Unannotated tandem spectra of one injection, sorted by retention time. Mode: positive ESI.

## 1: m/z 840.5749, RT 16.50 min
77.961 3
80.908 2
104.105 2
132.918 3
140.903 3
159.850 3
184.073 40
211.878 4
211.892 27
211.910 37
211.923 19
211.934 31
211.944 24
211.954 11
240.059 2
528.778 29
536.212 3
546.788 100
608.743 3
626.755 15
644.765 29
752.209 3
781.512 14

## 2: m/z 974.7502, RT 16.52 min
120.005 6
121.974 5
211.870 6
211.898 100
211.914 31
211.926 47
211.936 56
211.946 40
211.957 8
254.110 6
513.200 5
610.186 6
810.098 7
886.318 6

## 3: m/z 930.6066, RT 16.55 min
65.079 3
99.015 4
212.087 3
235.906 3
333.695 3
347.236 4
432.893 3
541.248 4
616.414 4
627.534 4
666.390 4
712.943 5
713.006 7
751.524 25
810.519 5
810.597 100
822.997 3

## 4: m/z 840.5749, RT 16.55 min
65.059 3
67.965 3
67.995 3
80.989 2
85.040 3
184.073 24
190.831 3
193.138 2
211.847 3
216.001 2
340.811 2
363.200 3
390.121 3
528.777 15
546.788 100
570.837 3
580.519 3
608.739 3
626.757 18
644.766 25
703.881 2
712.925 7
717.565 3
736.191 3
781.516 9
840.586 4

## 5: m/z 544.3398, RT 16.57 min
124.849 6
155.811 7
200.179 6
211.861 6
211.876 7
211.888 26
211.906 100
211.923 31
211.935 78
211.946 68
211.956 22
292.089 6
446.271 6
490.225 7

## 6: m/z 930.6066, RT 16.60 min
73.884 5
80.934 4
128.083 6
219.954 5
408.352 5
439.784 6
712.790 17
712.856 5
717.877 6
751.526 22
810.598 100
813.911 5

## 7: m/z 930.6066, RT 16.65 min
71.100 6
74.105 6
103.122 5
130.153 6
138.184 5
216.762 6
251.983 6
289.264 6
302.143 7
307.194 6
712.440 19
751.523 14
774.539 23
807.490 7
810.596 100
873.582 8

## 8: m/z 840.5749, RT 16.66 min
67.932 3
128.019 2
153.983 2
184.074 12
290.822 3
391.823 3
396.246 3
528.778 25
546.788 100
590.697 3
608.739 3
626.755 6
644.763 29
666.683 3
712.432 10
737.985 2
781.513 11

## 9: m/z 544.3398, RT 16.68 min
71.028 7
108.843 5
140.025 5
150.981 5
164.108 5
188.010 6
211.754 69
211.767 100
224.821 5

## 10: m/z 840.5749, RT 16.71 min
69.099 2
71.104 3
85.974 2
136.074 2
184.073 9
228.138 2
247.939 2
358.315 3
401.107 2
428.183 3
461.701 2
483.930 3
485.408 3
528.778 21
542.821 3
546.788 100
608.743 4
626.756 13
644.762 20
712.621 10
781.507 4

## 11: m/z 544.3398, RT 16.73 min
77.027 3
211.758 100
211.771 15
312.184 4
510.895 5

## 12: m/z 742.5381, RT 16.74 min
60.032 3
69.009 3
70.949 2
77.019 2
80.946 2
83.010 2
97.919 2
155.044 2
248.122 2
268.018 2
295.143 2
510.766 4
528.778 70
546.788 100
608.746 4
644.760 3
683.033 3
712.896 5

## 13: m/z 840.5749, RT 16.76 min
79.870 3
102.944 3
132.874 3
160.037 3
184.074 5
257.905 3
528.778 17
534.734 3
546.788 100
556.981 3
614.261 3
626.754 14
644.764 26
711.104 3
712.953 12
781.512 4

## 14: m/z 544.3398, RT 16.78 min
60.046 5
110.960 6
114.019 5
211.882 9
211.905 59
211.922 29
211.925 26
211.938 100
211.949 53
211.962 8
272.246 6
324.279 5
396.983 6
522.740 6

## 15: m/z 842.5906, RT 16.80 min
84.983 5
133.981 6
179.820 6
211.885 12
211.908 51
211.928 43
211.940 100
211.952 36
314.921 6
329.899 5
516.091 6
693.997 7

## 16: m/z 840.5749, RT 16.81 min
84.941 2
93.907 2
94.882 2
124.059 3
182.222 2
184.073 5
353.371 3
524.807 3
528.779 20
539.537 2
546.788 100
572.734 3
626.754 10
626.907 3
644.765 25
712.760 5
781.510 4

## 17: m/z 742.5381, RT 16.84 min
67.915 3
77.931 3
93.905 3
211.902 28
211.921 20
211.937 48
211.949 38
502.774 3
510.766 13
528.777 71
546.788 100
608.744 4
689.927 3

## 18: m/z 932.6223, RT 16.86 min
104.052 5
175.783 5
211.877 5
211.899 41
211.919 30
211.925 23
211.937 100
211.948 37
215.771 5
305.049 5
540.780 6
638.750 6
693.176 5
753.832 5

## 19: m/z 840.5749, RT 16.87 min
67.893 3
100.006 3
109.013 2
119.161 2
123.880 3
159.873 3
184.073 4
204.228 3
360.944 3
361.415 3
528.778 24
546.789 100
608.740 11
626.756 6
644.764 29
702.518 3
711.609 5
711.672 4

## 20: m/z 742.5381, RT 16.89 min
55.043 3
65.000 3
77.108 3
159.939 3
227.004 4
247.020 3
335.205 4
415.011 3
476.312 3
510.768 5
517.654 3
528.778 80
546.788 100
608.743 5
626.751 4
643.054 4
666.439 4
712.922 12

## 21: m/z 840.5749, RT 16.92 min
71.009 3
80.879 2
98.870 2
106.044 2
119.054 2
184.073 4
261.266 2
326.980 2
488.309 2
497.796 2
525.295 2
528.777 18
546.788 100
567.370 2
608.743 5
626.753 11
644.764 26
712.597 5
781.513 5

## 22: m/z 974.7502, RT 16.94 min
77.893 5
202.149 5
211.891 30
211.913 34
211.916 32
211.933 100
211.945 67
373.852 5
386.754 5
399.850 5
462.411 5
547.473 33
547.934 5
578.385 6
642.961 5

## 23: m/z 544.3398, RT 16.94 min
52.940 7
65.958 5
81.922 6
211.754 67
211.767 100
256.766 6
336.995 5
404.313 6
437.780 6

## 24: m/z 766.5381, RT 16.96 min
211.887 11
211.912 46
211.934 99
211.946 100
237.053 5
238.096 6
243.906 6
526.122 7
566.783 7
651.533 22

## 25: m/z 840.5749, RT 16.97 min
59.992 2
67.900 3
99.936 2
184.073 3
191.146 2
241.953 3
262.890 2
317.782 2
387.244 3
528.777 26
546.788 100
578.035 3
610.375 3
626.756 14
644.764 23
703.532 3
712.945 7
736.512 3
781.516 3

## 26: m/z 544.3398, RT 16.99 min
56.936 4
66.010 5
81.943 5
97.899 5
108.857 5
154.087 5
211.869 4
211.891 7
211.901 19
211.921 25
211.930 20
211.941 100
211.953 24
211.981 4
281.937 4
355.796 5
369.701 5
471.155 4

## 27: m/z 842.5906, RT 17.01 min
77.005 6
191.915 7
211.887 23
211.910 48
211.931 88
211.943 100
355.441 6
438.974 7

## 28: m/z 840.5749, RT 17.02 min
64.035 2
74.003 2
76.022 2
169.197 2
169.207 2
176.997 2
184.073 4
307.987 3
426.869 2
447.924 2
499.122 2
528.779 18
546.788 100
563.144 3
626.755 10
644.765 21
712.755 3
712.818 5
802.276 3
817.862 3

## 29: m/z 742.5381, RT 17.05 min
61.957 3
120.895 2
211.894 12
211.919 17
211.937 53
211.948 31
211.969 3
256.774 3
291.205 3
299.127 3
300.796 3
355.192 3
503.508 3
510.765 5
528.778 66
546.788 100
738.062 3

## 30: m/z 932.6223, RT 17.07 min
78.997 4
118.904 5
211.901 37
211.921 26
211.926 24
211.938 100
211.950 41
211.966 6
540.776 11
856.507 5

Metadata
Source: Saccharomyces cerevisiae
Instrument: Q Exactive
Method: LC-MS PRM, Q Exactive HF, C18 reverse phase
Material: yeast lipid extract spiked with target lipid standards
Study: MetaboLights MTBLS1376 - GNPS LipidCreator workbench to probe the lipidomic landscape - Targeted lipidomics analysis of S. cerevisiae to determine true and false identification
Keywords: GNPS Metabolomics MetaboLights
Accession: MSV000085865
